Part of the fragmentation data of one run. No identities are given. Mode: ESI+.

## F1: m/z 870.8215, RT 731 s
BEGIN PEAKS
158.9651  22
194.0496  11
226.9484  100
362.9219  41
379.9081  10
430.9080  38
540.8954  11
566.8845  22
573.4504  11
606.6133  10
634.8771  12
702.8632  15
776.7840  12
867.5902  14
END PEAKS

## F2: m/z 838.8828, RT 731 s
BEGIN PEAKS
158.9609  18
226.9482  100
227.9544  15
294.9361  12
362.9218  24
430.9150  30
432.9329  10
498.8932  22
566.8824  55
567.8852  15
587.4622  7
634.8745  13
702.8596  75
770.8491  16
END PEAKS

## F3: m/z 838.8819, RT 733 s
BEGIN PEAKS
158.9628  14
216.9169  7
226.9502  100
227.9491  9
294.9340  12
362.9208  17
430.9119  33
498.8987  24
566.8877  61
567.8870  12
634.8743  32
702.8602  45
703.8620  8
770.8495  18
END PEAKS

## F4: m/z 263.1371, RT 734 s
BEGIN PEAKS
128.9547  8
129.9897  11
135.0509  6
161.1061  7
173.1018  6
190.9768  12
215.8868  8
229.8445  6
242.8683  15
245.1019  6
261.1293  100
END PEAKS

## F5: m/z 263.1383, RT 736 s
BEGIN PEAKS
121.1364  8
124.8380  7
129.9871  8
130.0211  7
136.1050  7
203.9998  8
215.0185  8
219.8600  8
222.0920  7
239.8380  12
242.8733  5
261.0234  13
261.1270  100
261.1775  7
END PEAKS

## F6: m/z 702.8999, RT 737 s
BEGIN PEAKS
158.9636  18
159.9657  5
167.0046  5
226.9482  80
294.9380  11
362.9229  32
363.9250  7
430.9113  100
431.9129  9
498.9036  35
500.9792  6
566.8859  26
634.8800  7
683.4967  6
END PEAKS

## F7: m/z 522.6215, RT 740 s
BEGIN PEAKS
184.8862  45
201.1993  31
216.9235  34
226.9487  73
270.3086  41
320.8621  51
385.1855  63
390.8203  30
420.4802  36
460.0534  32
519.2648  30
519.5540  39
520.5397  50
520.5843  100
END PEAKS

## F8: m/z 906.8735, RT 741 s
BEGIN PEAKS
158.9623  9
226.9514  100
362.9249  25
363.9268  15
429.2474  10
430.9138  25
498.9038  13
524.6215  10
566.8824  24
634.8728  10
702.8641  20
770.8568  46
771.8606  12
838.8345  18
END PEAKS

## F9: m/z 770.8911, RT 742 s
BEGIN PEAKS
158.9636  30
226.9513  100
294.9391  11
362.9256  45
430.9148  67
431.9191  13
432.9113  9
498.9037  61
499.9088  11
500.8947  10
566.8907  39
634.8775  49
702.8712  17
768.7534  9
END PEAKS

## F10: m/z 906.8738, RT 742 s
BEGIN PEAKS
158.9626  12
226.9498  100
290.1105  10
362.9271  35
430.9120  17
498.8940  8
547.2786  8
566.8862  11
568.8976  11
634.8775  39
647.4973  8
702.8640  28
703.8646  8
770.8512  31
END PEAKS

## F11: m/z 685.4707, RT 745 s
BEGIN PEAKS
158.9601  48
226.9502  100
242.9217  16
243.9372  16
362.9262  28
369.2159  16
379.9130  30
430.9074  28
447.9084  16
556.2687  16
566.8880  49
620.4159  22
650.4473  19
683.4545  29
END PEAKS

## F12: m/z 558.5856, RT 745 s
BEGIN PEAKS
200.9496  29
226.9505  99
230.9250  29
286.0337  34
290.1518  32
294.9382  31
334.9671  30
352.8826  78
379.0444  34
414.1104  30
542.8079  34
555.3583  45
556.4691  100
556.5384  50
END PEAKS

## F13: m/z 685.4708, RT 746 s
BEGIN PEAKS
158.9626  41
226.9476  100
227.9577  20
234.8873  35
430.9108  40
447.9120  20
515.8945  20
539.4346  21
634.8632  19
669.7316  24
683.0616  19
683.4195  21
683.4956  28
683.5582  29
END PEAKS

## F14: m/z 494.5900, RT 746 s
BEGIN PEAKS
158.9596  29
226.9041  11
226.9483  100
238.2496  10
242.2779  15
243.2339  12
282.3146  12
290.7915  12
362.9248  18
362.9610  12
479.4857  10
491.4666  12
492.5485  14
492.5682  14
END PEAKS

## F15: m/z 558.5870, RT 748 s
BEGIN PEAKS
158.9749  42
226.9527  100
352.9010  58
402.2625  41
420.8752  62
447.1706  54
447.8990  48
484.3363  41
525.8204  62
530.7749  58
534.1874  42
555.3699  49
555.8515  34
556.4572  41
END PEAKS

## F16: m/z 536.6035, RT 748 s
BEGIN PEAKS
158.9624  38
226.9474  58
268.9593  45
282.3150  47
284.2893  100
302.9831  42
312.3321  38
329.3759  38
368.3889  51
494.5519  37
505.4871  41
533.3534  44
533.8424  51
534.5474  37
END PEAKS

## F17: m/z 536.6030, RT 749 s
BEGIN PEAKS
200.9489  29
226.9533  61
268.2988  28
270.3141  33
284.2920  100
336.9308  30
366.9029  29
430.9156  48
482.4708  32
533.3389  29
533.5259  47
533.8390  30
534.3472  34
534.5676  48
END PEAKS

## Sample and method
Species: Cyanobacteria
Mass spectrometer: maXis
Preparation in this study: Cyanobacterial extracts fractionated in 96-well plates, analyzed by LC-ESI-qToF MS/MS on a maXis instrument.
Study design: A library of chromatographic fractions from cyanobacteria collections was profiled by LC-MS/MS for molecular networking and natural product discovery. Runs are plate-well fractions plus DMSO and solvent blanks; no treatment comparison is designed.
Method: LC-ESI-qToF MS/MS, maXis
Title: Cyanobacteria
